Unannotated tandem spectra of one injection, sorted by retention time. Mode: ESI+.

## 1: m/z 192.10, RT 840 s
73.0309 18
190.0744 100

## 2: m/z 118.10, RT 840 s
55.9353 6
57.9354 6
58.0647 100
59.0725 23
59.9299 21
71.9278 5
72.9369 19
76.9285 15
89.9404 8
98.9587 8
100.9519 5

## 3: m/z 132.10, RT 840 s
55.9316 6
61.9258 3
62.9277 100
63.9246 12
90.9016 32
103.9596 12

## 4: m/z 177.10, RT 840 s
59.9281 38
79.0511 22
94.9000 100
121.0235 34
135.1125 21
135.9212 72
149.0202 71

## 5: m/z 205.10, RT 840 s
67.0560 8
81.0648 2
123.0781 100
142.0812 3
159.0756 5
172.1231 4
189.1106 13

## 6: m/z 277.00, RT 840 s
91.0569 24
109.1010 35
111.8665 45
123.1210 19
133.0946 20
217.8605 100
259.1642 20

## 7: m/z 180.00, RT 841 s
98.9622 100
132.0804 77

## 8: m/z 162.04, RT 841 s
57.9340 17
58.9437 4
70.0649 27
72.0480 5
73.0278 100
98.9584 8
99.9733 8
116.0519 15
116.0677 61
133.0673 16
134.0657 13
146.0949 10

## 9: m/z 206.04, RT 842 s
118.0677 7
123.0838 27
124.0845 100

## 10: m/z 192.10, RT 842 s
105.0687 100
190.0719 67

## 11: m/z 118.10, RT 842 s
55.9331 10
57.9332 5
58.0656 100
59.0718 31
59.9290 8
72.9356 16
76.9374 19

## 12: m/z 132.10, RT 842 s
55.9310 16
62.9291 100
73.9376 6
90.9086 14
102.9569 18
103.9520 17
103.9651 22

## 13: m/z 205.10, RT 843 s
67.0562 8
103.0558 2
123.0806 100
149.0247 5
189.1087 15
190.1157 6

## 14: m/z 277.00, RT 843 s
57.0758 39
95.0844 34
133.1023 60
160.9906 88
207.0489 100
258.8992 56
259.2149 56
259.2513 56

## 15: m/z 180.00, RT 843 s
180.0751 100

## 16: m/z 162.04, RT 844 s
57.9329 3
70.0656 27
73.0265 100
74.9372 12
77.0360 9
78.0449 9
88.0802 7
98.9595 28
116.0613 11
116.0726 77
130.0582 4
132.0781 4
132.0911 4
134.0654 8
143.9635 4
144.0668 21
146.0781 4
146.0909 21
147.1095 21

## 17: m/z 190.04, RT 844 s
148.8996 100

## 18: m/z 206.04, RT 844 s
73.0241 21
79.0513 29
91.0510 15
120.9793 9
123.0832 18
124.0828 100
124.0917 36
160.0349 20

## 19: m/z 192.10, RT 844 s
192.1440 100

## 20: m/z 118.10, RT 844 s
55.9334 10
57.9335 4
58.0648 100
59.0724 29
59.9316 20
61.9268 4
71.9244 9
72.9358 16
76.9308 26
89.9399 3

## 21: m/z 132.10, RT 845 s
55.9371 8
61.9274 17
62.9281 100
72.9395 12
90.9036 21
90.9763 10
102.9533 20
103.9562 45

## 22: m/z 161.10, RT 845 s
77.0424 19
84.9589 30
115.0457 12
115.0570 24
119.9329 24
128.0658 50
133.0622 64
133.1053 38
145.0656 27
146.0840 100

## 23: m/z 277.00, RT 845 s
123.1133 17
129.8815 34
159.1247 9
161.0938 19
179.1056 30
217.8553 100
221.1143 11
221.1515 34
235.1667 12

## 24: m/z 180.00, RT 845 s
180.0995 100

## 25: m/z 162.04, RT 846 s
58.9416 7
70.0689 6
72.0476 6
73.0278 100
98.9622 3
116.0683 51
116.0768 38
144.0658 8
146.0910 33

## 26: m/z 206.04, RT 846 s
73.0282 61
118.9485 39
124.0837 100
160.0472 91

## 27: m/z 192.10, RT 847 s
106.0719 89
131.0927 99
132.9025 100

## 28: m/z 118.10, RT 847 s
57.9370 5
58.0643 100
59.0729 16
59.9298 22
61.9287 9
71.9332 4
72.9348 4
76.9313 14
98.9601 3

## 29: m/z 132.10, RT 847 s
55.9348 9
61.9284 21
62.9294 100
89.9378 32
90.9050 15
103.9571 37

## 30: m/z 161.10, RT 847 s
91.0517 68
105.0701 36
115.0531 38
128.0584 40
133.0650 82
146.0856 100

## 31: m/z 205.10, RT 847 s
67.0520 2
123.0791 100
145.1003 7
149.0174 6
149.0915 5

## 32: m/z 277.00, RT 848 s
161.0958 100
217.1837 39
259.2281 85

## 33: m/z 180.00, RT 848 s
108.0842 100

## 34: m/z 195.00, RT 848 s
67.0514 8
77.0384 41
95.0480 72
108.0523 4
121.0216 10
121.0303 31
123.0850 9
149.0602 22
163.0703 10
167.0712 100

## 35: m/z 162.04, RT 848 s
57.9367 6
70.0632 16
73.0278 100
98.9634 7
115.9674 5
116.0460 3
116.0680 57
116.0747 9
118.0630 7
121.0727 2
130.0664 2
131.0700 7
144.0733 18

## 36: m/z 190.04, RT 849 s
190.1312 89
190.1558 100

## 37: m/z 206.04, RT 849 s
95.0844 78
123.0770 89
124.0869 100
160.0967 25

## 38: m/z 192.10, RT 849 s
105.0677 100
129.0686 60

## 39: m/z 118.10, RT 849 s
57.9369 14
58.0649 100
59.0731 26
59.9312 45
61.9307 9
71.9276 18
72.9367 12
76.9323 16

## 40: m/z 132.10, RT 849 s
55.9331 9
61.9281 16
62.9293 100
90.9018 21
103.9525 12
103.9633 24

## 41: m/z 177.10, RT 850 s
57.9369 9
94.8974 100
100.9573 30
107.0916 37
135.9265 94
149.0215 37
149.0268 56
177.0972 36

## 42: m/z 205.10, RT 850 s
91.0523 4
103.0586 3
105.0665 7
123.0810 100
149.0233 3
149.1031 5
163.1157 3
172.1149 13
189.1127 4

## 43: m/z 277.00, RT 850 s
131.0922 33
147.0420 12
161.0953 98
165.0512 37
165.0588 12
175.1120 38
203.1112 27
221.1055 21
221.1209 100

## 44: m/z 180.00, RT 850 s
53.9469 100

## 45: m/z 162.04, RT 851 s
57.9373 18
70.0706 17
73.0282 100
74.9410 10
116.0474 14
116.0699 92
117.0529 9
144.0481 31
144.0686 10

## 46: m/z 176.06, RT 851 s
92.9034 100
130.0663 26
131.0671 53
160.1110 88

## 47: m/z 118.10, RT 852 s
55.9346 4
58.0651 100
59.0721 43
59.9311 20
61.9266 19
72.9362 16
76.9328 35

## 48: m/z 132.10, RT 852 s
61.9272 10
62.9288 100
89.9380 5
90.9044 28
103.9575 33

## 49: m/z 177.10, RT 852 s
57.9338 40
59.9321 36
94.8987 88
95.0822 6
96.9612 13
115.0526 14
121.0322 22
135.9294 89
149.0212 100

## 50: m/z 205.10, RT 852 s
59.9322 2
65.0416 3
123.0795 100
149.0240 12
187.1476 6

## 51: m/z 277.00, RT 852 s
160.9900 23
165.0482 100
175.1102 36
203.1062 39
207.0306 53
235.1701 98

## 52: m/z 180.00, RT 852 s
180.1565 100

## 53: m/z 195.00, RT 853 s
51.0220 6
65.0376 7
77.0380 65
93.0316 8
95.0473 84
121.0285 70
125.0671 9
139.0404 6
149.0604 45
167.0699 100

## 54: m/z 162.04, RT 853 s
57.9311 14
58.9419 14
70.0661 9
73.0283 100
75.0947 4
98.9682 15
99.9722 5
115.9549 6
116.0468 17
116.0693 76
144.0446 9
144.0590 16
146.0907 6

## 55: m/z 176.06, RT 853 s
74.9376 13
92.0529 30
92.9013 60
134.0979 72
134.9260 81
146.0949 19
160.1155 100
161.1178 59

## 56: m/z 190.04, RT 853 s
144.0878 100

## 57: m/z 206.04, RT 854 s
123.0798 100
124.0842 86
160.0999 49

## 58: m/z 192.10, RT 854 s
119.0486 100

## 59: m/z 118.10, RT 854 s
55.9323 12
57.9337 9
58.0643 100
59.0716 19
59.0785 3
59.9278 20
61.9295 11
72.9365 8
76.9338 23

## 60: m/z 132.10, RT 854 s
55.9334 7
61.9262 31
62.9296 100
63.9285 10
90.9039 31
102.9550 6
103.9550 18

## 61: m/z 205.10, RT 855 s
55.0527 5
67.0567 4
79.0523 5
87.0419 4
93.0670 4
95.0888 3
105.0690 3
116.9373 5
123.0809 100
161.0900 3

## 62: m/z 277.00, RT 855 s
57.0692 18
91.0558 3
105.0697 3
115.0568 3
117.0625 6
129.0727 4
131.0806 3
147.1170 3
157.1063 4
159.0825 10
159.1154 8
159.1325 5
177.0897 6
179.1093 23
183.1146 11
201.1244 4
217.1573 12
217.8614 4
219.1376 5
219.1440 2
235.1690 100

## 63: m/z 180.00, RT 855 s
73.0266 88
132.0779 24
146.0548 100

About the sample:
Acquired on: ABI Sciex 5600 TripleTOF
Run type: standard
Sample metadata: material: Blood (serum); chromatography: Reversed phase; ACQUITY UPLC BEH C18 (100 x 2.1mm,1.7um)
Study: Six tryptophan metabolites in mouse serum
